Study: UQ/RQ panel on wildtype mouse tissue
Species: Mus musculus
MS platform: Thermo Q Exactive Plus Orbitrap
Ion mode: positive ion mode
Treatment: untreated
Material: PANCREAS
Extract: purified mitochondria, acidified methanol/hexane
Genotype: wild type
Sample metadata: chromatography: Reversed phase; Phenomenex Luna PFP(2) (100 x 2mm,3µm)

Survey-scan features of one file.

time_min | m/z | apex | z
4.90 | 849.584 | 2.9e4 | -
4.90 | 917.693 | 2.8e4 | -
4.90 | 919.688 | 2.8e4 | -
4.90 | 848.617 | 2.2e4 | -
4.91 | 762.701 | 4.3e4 | -
4.91 | 621.451 | 4.2e4 | -
4.91 | 865.620 | 4.2e4 | -
4.91 | 717.555 | 4.1e4 | -
4.91 | 857.686 | 2.8e4 | -
4.91 | 887.711 | 2.2e4 | -
4.92 | 682.617 | 4.5e4 | 1
4.92 | 606.592 | 4.2e4 | -
4.92 | 716.540 | 3.7e4 | -
4.92 | 964.817 | 3.1e4 | -
4.92 | 715.639 | 2.5e4 | -
4.92 | 645.494 | 2.3e4 | -
4.93 | 642.617 | 6.5e4 | -
4.93 | 658.504 | 2.8e4 | -
4.93 | 815.662 | 2.6e4 | -
4.94 | 771.666 | 2.5e4 | -
4.94 | 643.504 | 2.4e4 | -
4.94 | 742.646 | 2.4e4 | -
4.94 | 765.701 | 2.2e4 | -
4.95 | 686.640 | 7.0e4 | -
4.95 | 653.639 | 4.0e4 | -
4.95 | 687.628 | 3.1e4 | -
4.95 | 811.583 | 2.6e4 | -
4.95 | 770.556 | 2.3e4 | -
4.95 | 676.630 | 2.3e4 | 1
4.95 | 701.600 | 2.1e4 | -
4.95 | 821.748 | 2.1e4 | -
4.96 | 713.639 | 3.7e4 | -
4.96 | 799.684 | 3.2e4 | -
4.96 | 864.271 | 2.4e4 | -
4.96 | 728.627 | 2.2e4 | -
4.96 | 928.754 | 2.2e4 | -
4.96 | 683.503 | 2.1e4 | -
4.97 | 605.522 | 4.3e4 | -
4.97 | 708.665 | 4.2e4 | 1
4.97 | 717.547 | 3.3e4 | -
4.97 | 694.653 | 3.1e4 | 1
4.97 | 785.680 | 3.0e4 | -
4.97 | 613.541 | 2.9e4 | -
4.97 | 921.750 | 2.8e4 | -
4.97 | 941.759 | 2.7e4 | -
4.97 | 752.659 | 2.5e4 | 1
4.97 | 812.683 | 2.4e4 | -
4.97 | 906.810 | 2.2e4 | -
4.97 | 757.605 | 2.2e4 | -
4.98 | 750.405 | 7.9e4 | 1
4.98 | 718.667 | 5.5e4 | -
4.98 | 764.701 | 5.3e4 | -
4.98 | 668.624 | 5.2e4 | -
4.98 | 692.651 | 4.9e4 | -
4.98 | 719.661 | 4.2e4 | 1
4.98 | 822.751 | 4.1e4 | -
4.98 | 898.764 | 3.2e4 | -
4.98 | 661.506 | 2.8e4 | -
4.98 | 856.711 | 2.3e4 | -
4.98 | 763.702 | 2.2e4 | -
4.98 | 733.555 | 2.1e4 | -
4.99 | 645.539 | 5.5e4 | -
4.99 | 922.780 | 4.0e4 | 1
4.99 | 647.460 | 3.9e4 | -
4.99 | 885.735 | 3.1e4 | -
4.99 | 776.717 | 3.0e4 | -
4.99 | 888.664 | 2.9e4 | -
4.99 | 689.520 | 2.0e4 | -
5.00 | 640.586 | 5.4e4 | -
5.00 | 897.734 | 4.4e4 | -
5.00 | 776.707 | 3.5e4 | 1
5.00 | 722.679 | 3.3e4 | 1
5.00 | 870.725 | 2.9e4 | -
5.00 | 927.750 | 2.8e4 | -
5.00 | 832.584 | 2.8e4 | -
5.00 | 740.655 | 2.6e4 | -
5.00 | 834.744 | 2.5e4 | -
5.00 | 809.597 | 2.2e4 | -
5.01 | 631.109 | 5.5e4 | 1
5.01 | 736.683 | 5.1e4 | 1
5.01 | 678.643 | 5.0e4 | 1
5.01 | 726.630 | 4.8e4 | -
5.01 | 619.529 | 4.4e4 | -
5.01 | 878.780 | 3.8e4 | 1
5.01 | 655.491 | 3.7e4 | -
5.01 | 871.729 | 3.3e4 | -
5.01 | 950.808 | 3.0e4 | -
5.01 | 765.720 | 2.9e4 | -
5.01 | 743.642 | 2.7e4 | -
5.01 | 775.571 | 2.7e4 | -
5.01 | 757.616 | 2.6e4 | -
5.01 | 862.769 | 2.5e4 | -
5.01 | 611.353 | 2.2e4 | -
5.01 | 894.754 | 2.2e4 | -
5.02 | 810.581 | 7.2e4 | -
5.02 | 786.600 | 7.0e4 | -
5.02 | 826.636 | 5.7e4 | -
5.02 | 820.742 | 4.2e4 | -
5.02 | 900.755 | 3.8e4 | -
5.02 | 732.544 | 3.8e4 | -
